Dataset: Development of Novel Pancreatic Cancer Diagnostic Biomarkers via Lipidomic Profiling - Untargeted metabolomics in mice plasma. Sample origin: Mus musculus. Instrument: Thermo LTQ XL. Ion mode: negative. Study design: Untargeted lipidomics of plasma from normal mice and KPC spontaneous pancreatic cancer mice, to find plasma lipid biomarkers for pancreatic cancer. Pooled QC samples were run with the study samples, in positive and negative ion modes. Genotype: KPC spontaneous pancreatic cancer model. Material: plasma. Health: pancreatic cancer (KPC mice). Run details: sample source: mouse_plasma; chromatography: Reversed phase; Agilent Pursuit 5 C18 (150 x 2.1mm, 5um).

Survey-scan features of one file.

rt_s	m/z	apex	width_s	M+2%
273	480.3	1.3e6	4	-
273	374.2	4.4e5	7	-
273	283.3	1.7e5	4	-
273	393.3	1.2e5	3	-
275	173.0	1.8e5	7	-
275	205.0	1.5e5	3	-
277	465.3	1.4e5	4	-
277	169.0	6.9e4	6	-
278	330.2	2.2e5	3	-
280	329.2	1.5e5	2	-
281	326.3	2.0e6	4	-
281	461.3	2.0e6	4	-
281	309.2	1.1e5	3	-
282	299.3	3.2e5	5	-
284	113.0	3.9e5	7	-
285	377.3	6.0e5	4	-
286	255.2	4.4e5	5	-
287	475.3	1.3e7	4	4
287	340.3	1.1e7	4	-
287	296.3	5.2e6	5	-
287	355.3	3.5e5	11	-
287	339.2	3.0e5	4	-
287	431.3	2.9e5	4	-
287	365.2	2.6e5	3	-
288	374.2	3.5e5	4	-
288	857.5	7.1e5	6	-
288	115.3	2.6e5	8	-
288	146.0	2.3e5	7	-
290	833.5	2.8e5	4	-
290	465.3	9.0e5	6	-
290	341.3	5.6e5	11	-
290	355.3	4.8e5	10	-
290	404.3	3.7e5	5	-
290	883.5	3.6e5	4	-
290	539.3	2.8e5	4	-
291	327.3	3.9e5	12	-
291	369.3	3.8e5	15	-
291	365.2	3.3e5	4	-
291	383.4	2.8e5	17	-
291	313.3	2.0e5	8	-
292	191.0	1.1e6	3	-
292	281.2	3.4e5	5	-
292	381.3	1.2e5	4	-
295	405.3	1.6e5	2	-
295	173.0	1.5e5	3	-
295	299.3	1.2e5	3	-
299	375.3	1.0e6	5	-
299	309.2	4.0e5	5	-
299	387.3	2.1e5	3	-
300	391.3	1.5e7	4	4
300	377.3	2.1e6	5	-
300	411.3	4.8e5	5	-
300	427.3	4.7e5	4	-
300	489.3	7.1e5	5	-
300	379.3	6.7e5	5	-
300	370.3	1.9e5	2	-
301	354.3	6.4e5	4	-
301	310.3	2.8e5	10	-
302	402.3	2.9e5	5	-
303	421.3	5.4e5	3	-
304	417.3	2.4e5	3	-
306	77.2	1.2e5	2	-
308	77.2	2.1e5	6	-
308	885.5	1.9e6	8	17
308	115.3	3.0e5	5	-
308	146.0	2.6e5	9	-
308	115.3	2.3e5	7	-
308	93.4	2.1e5	11	-
308	115.4	2.1e5	7	-
308	77.2	2.0e5	8	-
308	106.1	2.0e5	8	-
308	77.2	1.9e5	7	-
308	93.4	1.5e5	6	-
308	373.7	1.4e5	6	-
309	465.3	7.2e5	10	-
311	489.3	1.9e6	4	-
311	354.3	1.4e6	4	-
311	881.5	2.2e5	3	-
311	861.5	2.2e5	4	-
313	369.3	4.1e5	1	-
313	337.3	2.6e5	10	-
316	503.3	9.4e6	5	5
316	368.3	7.2e6	5	-
316	324.3	3.0e6	5	-
318	77.2	2.0e5	8	-
318	106.1	1.7e5	5	-
319	115.3	3.0e5	11	-
319	146.0	2.7e5	19	-
319	77.2	2.1e5	11	-
319	402.3	5.1e5	4	-
319	370.3	2.4e5	7	-
320	393.2	3.0e5	3	-
321	367.2	8.0e5	3	-
321	369.3	3.9e5	11	-
321	355.3	3.6e5	9	-
321	397.4	3.3e5	10	-
321	341.3	1.6e5	8	-
322	353.3	4.8e5	4	-
322	383.4	3.9e5	10	-
322	411.4	2.4e5	10	-
322	321.3	2.1e5	7	-
322	393.3	2.8e5	2	-
324	247.1	1.2e5	3	-
324	425.4	1.1e5	4	-
325	285.2	1.0e5	2	-
326	901.5	2.0e5	5	-
327	338.3	1.9e5	4	-
327	473.3	1.6e5	3	-
327	173.0	1.3e5	6	-
329	403.3	3.8e5	3	-
329	433.3	1.5e5	3	-
330	503.3	8.9e5	4	-
330	368.3	7.5e5	4	-
330	459.3	2.4e5	3	-
330	337.3	5.8e5	5	-
331	324.3	2.2e5	4	-
331	419.3	1.8e7	5	4
331	403.3	1.8e6	5	-
331	439.3	7.0e5	5	-
331	455.3	6.4e5	3	-
331	441.3	2.4e5	4	-
331	457.3	2.0e5	3	-
333	352.3	3.3e5	6	-
333	487.3	2.5e5	6	-
333	370.3	1.5e5	3	-
335	386.3	1.9e5	3	-
336	449.3	9.5e5	4	-
336	411.4	1.1e5	23	-
336	397.4	1.1e5	22	-
337	465.3	1.2e5	23	-
337	909.6	8.0e4	5	-
339	445.3	2.2e6	5	5
339	115.3	1.2e5	7	-
339	369.3	1.1e5	20	-
339	481.3	1.1e5	3	-
339	77.2	8.1e4	4	-
340	146.0	1.3e5	17	-
340	77.2	1.0e5	4	-
340	93.4	9.0e4	9	-
341	885.6	2.1e5	7	-
341	402.3	9.5e4	3	-
342	433.3	3.9e5	5	-
343	686.5	9.2e4	3	-
344	383.4	1.4e5	21	-
345	419.3	1.4e5	6	-
345	425.4	8.9e4	22	-
345	861.6	6.7e4	3	-
347	352.3	9.9e5	5	-
347	487.3	6.3e5	5	-
348	473.3	6.1e5	4	-
349	338.3	9.5e5	4	-
349	531.4	1.2e5	4	-
349	396.3	8.7e4	3	-
349	433.3	6.3e4	3	-
351	215.0	8.7e4	78	-
352	313.3	6.3e4	15	-
352	169.0	8.7e4	86	-
352	115.3	8.7e4	10	-
352	439.4	7.7e4	17	-
352	285.2	6.5e4	33	-
352	250.1	5.6e4	3	-
352	243.2	5.3e4	5	-
353	327.3	6.0e4	6	-
353	77.2	6.0e4	10	-
357	398.3	9.4e4	4	-
358	729.6	1.9e5	6	-
358	719.6	1.6e5	6	-
358	778.6	9.3e4	5	-
358	115.3	8.5e4	19	-
358	139.0	5.7e4	19	-
358	93.4	5.5e4	5	-
358	699.6	8.3e4	4	-
358	709.6	6.3e4	3	-
361	439.4	4.1e4	4	-
362	249.0	5.8e4	15	-
363	366.3	2.8e5	5	-
363	414.3	2.3e5	5	-
363	501.3	2.0e5	4	-
363	113.0	1.9e5	37	-
363	370.3	7.9e4	5	-
363	762.6	5.1e4	2	-
366	653.6	2.8e5	6	-
366	643.6	2.2e5	6	22
369	533.3	1.1e5	4	-
369	447.3	8.0e4	3	-
370	380.4	6.3e5	6	-
370	515.4	3.8e5	6	-
370	398.3	2.3e5	5	-
370	173.1	5.8e4	32	-
371	414.3	2.8e5	5	-
371	549.3	1.6e5	5	-
371	370.3	1.1e5	4	-
371	745.5	8.5e4	5	-
371	77.2	4.7e4	10	-
371	243.2	4.4e4	26	-
374	467.3	7.1e4	11	-
374	229.2	4.5e4	16	-
374	257.2	4.3e4	14	-
375	271.2	4.1e4	12	-
375	501.3	1.9e5	5	-
376	366.3	2.2e5	6	-
379	327.3	3.5e4	6	-
379	201.1	3.4e4	7	-
379	760.6	6.1e4	4	-
382	229.1	3.4e4	4	-
382	733.5	3.1e4	3	-
384	93.4	3.2e4	34	-
387	380.4	1.2e6	6	-
387	336.4	2.9e4	2	-
387	515.4	7.1e5	6	5
388	77.2	3.0e4	5	-
388	800.5	5.9e4	6	-
388	115.3	5.0e4	19	-
388	600.5	4.8e4	4	-
388	106.1	3.0e4	4	-
389	744.6	1.7e5	5	-
392	138.0	2.8e4	11	-
393	250.1	7.2e4	72	-
393	850.6	4.2e4	5	-
394	173.0	2.6e5	38	-
394	299.3	2.5e4	18	-
395	257.2	2.6e4	13	-
395	271.2	2.3e4	12	-
397	243.2	2.7e4	12	-
399	826.6	6.9e4	6	-
402	160.9	3.9e4	17	-
402	193.0	3.7e4	15	-
403	115.3	3.1e4	11	-
403	285.2	2.7e4	11	-
403	239.1	2.6e4	46	-
403	669.6	2.3e4	15	-
406	747.6	1.6e5	6	-
406	171.0	2.1e4	4	-
410	850.6	5.9e4	8	-
411	513.3	3.0e4	6	-
413	103.0	1.6e5	21	-
413	187.0	1.3e5	14	-
413	175.0	1.1e5	10	-
413	762.5	6.7e4	5	-
413	207.0	3.8e4	9	-
415	356.3	3.4e4	6	-
415	138.0	1.7e4	15	-
417	582.5	8.1e4	6	-
417	826.6	7.0e4	8	-
417	661.4	1.8e4	4	-
418	111.0	4.7e4	37	-
420	738.5	3.1e4	5	-
427	802.6	9.4e4	11	-
427	764.5	2.2e4	6	-
431	77.2	1.5e4	9	-
432	243.2	1.5e4	6	-
436	187.0	1.2e5	5	-
436	175.0	1.1e5	6	-
436	207.0	4.5e4	4	-
436	828.6	6.7e4	6	-
437	160.9	7.5e4	4	-
437	584.5	5.6e4	3	-
437	111.0	4.1e4	4	-
437	173.0	3.8e5	6	-
437	193.0	5.7e4	4	-
439	746.5	1.3e5	8	-
439	243.2	9.0e4	6	-
440	495.3	4.3e5	9	-
440	772.5	2.6e5	6	-
440	411.4	1.1e5	5	-
440	369.3	9.1e4	7	-
442	113.0	1.9e5	9	-
442	229.2	7.8e4	6	-
442	469.3	6.0e5	8	-
442	257.2	1.1e5	12	-
443	146.0	2.2e5	7	-
443	439.4	1.1e5	9	-
444	722.5	1.8e6	5	9
444	115.3	3.3e5	6	-
444	77.2	2.2e5	6	-
444	115.4	2.1e5	6	-
444	93.4	2.1e5	5	-
444	303.2	2.0e5	6	-
444	77.2	2.0e5	6	-
444	115.3	1.7e5	10	-
444	299.3	1.5e5	11	-
444	285.2	1.3e5	10	-
444	215.0	1.3e5	3	-
444	453.4	1.3e5	9	-
445	313.3	1.3e5	11	-
446	271.2	1.3e5	10	-
446	341.3	1.1e5	11	-
446	748.5	5.3e5	4	-
446	327.3	1.3e5	11	-
447	515.4	1.4e5	5	-
447	521.3	1.3e5	10	-
447	355.3	1.2e5	11	-
449	160.9	5.9e4	3	-
453	77.2	2.0e4	4	-
457	816.6	3.2e4	7	-
457	138.0	2.2e4	40	-
460	778.6	3.1e4	5	-
462	878.6	2.1e4	6	-
469	804.6	6.7e4	9	-
469	115.3	2.7e4	14	-
469	77.2	1.8e4	6	-
469	93.4	1.7e4	21	-
470	171.0	1.6e4	32	-
474	103.0	1.8e5	31	-
474	153.0	1.9e4	31	-
475	854.6	5.5e4	11	-
476	572.4	1.9e4	4	-
477	766.5	4.5e4	8	-
479	767.5	2.0e4	6	-
480	160.9	1.9e4	3	-
480	145.0	1.6e4	5	-
489	742.5	2.2e4	6	-
489	830.6	7.6e4	22	-
491	187.0	1.1e5	8	-
491	175.0	1.1e5	7	-
491	207.0	3.7e4	7	-
492	145.0	1.8e4	5	-
493	160.9	3.1e4	8	-
493	193.0	2.5e4	8	-
495	201.0	2.0e4	7	-
495	774.5	4.2e4	8	-
495	495.3	2.7e4	20	-
498	115.3	2.9e4	6	-
498	145.1	1.9e4	3	-
499	115.3	4.2e4	16	-
500	271.2	2.6e4	10	-
501	243.2	3.4e4	43	-
501	187.1	2.9e4	7	-
501	157.0	2.9e4	6	-
501	313.3	2.2e4	4	-
507	750.5	8.8e4	8	-
507	175.0	4.2e4	11	-
507	160.9	3.5e4	12	-
507	193.0	3.3e4	12	-
507	103.0	3.1e4	6	-
509	115.3	5.3e4	10	-
509	856.6	4.8e4	14	-
509	146.0	4.4e4	56	-
509	77.2	4.0e4	38	-
509	201.1	2.4e4	17	-
510	543.5	5.5e4	8	-
514	609.6	3.7e4	5	-
515	115.3	4.7e4	40	-
515	93.4	3.0e4	7	-
515	138.0	2.3e4	11	-
516	229.1	3.5e4	29	-
519	115.3	3.2e4	5	-
520	726.5	2.8e4	5	-
521	215.1	2.5e4	4	-
525	113.0	3.1e5	21	-
525	157.0	6.8e4	23	-
525	249.0	6.4e4	19	-
525	139.0	4.2e4	39	-
525	187.1	3.9e4	28	-
525	229.1	3.6e4	40	-
525	239.1	3.5e4	74	-
525	127.0	3.2e4	18	-
525	285.2	3.2e4	41	-
525	131.1	3.0e4	17	-
525	299.3	2.9e4	39	-
526	257.2	3.1e4	45	-
526	241.1	2.9e4	21	-
526	199.0	2.8e4	24	-
526	145.1	2.7e4	26	-
527	173.1	6.4e4	27	-
527	181.0	4.8e4	19	-
527	201.1	3.3e4	34	-
527	271.2	2.9e4	25	-
527	138.0	2.8e4	17	-
527	93.4	2.7e4	5	-
527	844.6	2.6e4	3	-
527	159.0	2.6e4	37	-
534	806.6	2.8e4	5	-
535	201.1	2.0e4	4	-
540	219.0	2.0e4	9	-
541	173.0	3.6e5	32	-
541	250.1	9.0e4	115	-
541	832.6	8.8e4	12	-
541	111.0	6.1e4	52	-
541	175.0	5.4e4	13	-
541	527.4	4.2e4	7	-
541	160.9	3.9e4	17	-
541	193.0	3.6e4	16	-
541	103.0	3.3e4	14	-
541	115.3	3.2e4	7	-
551	115.3	3.9e4	15	-
551	855.7	3.8e4	11	-
551	138.0	2.5e4	18	-
552	145.1	2.3e4	11	-
558	215.1	2.6e4	8	-
559	229.1	4.1e4	34	-
562	187.1	3.7e4	26	-
562	201.1	3.0e4	29	-
564	103.0	2.5e4	8	-
569	690.6	3.2e4	7	-
569	313.3	3.0e4	21	-
569	341.3	2.7e4	9	-
571	327.3	3.5e4	18	-
575	527.4	8.6e4	10	-
578	828.7	8.5e4	9	-
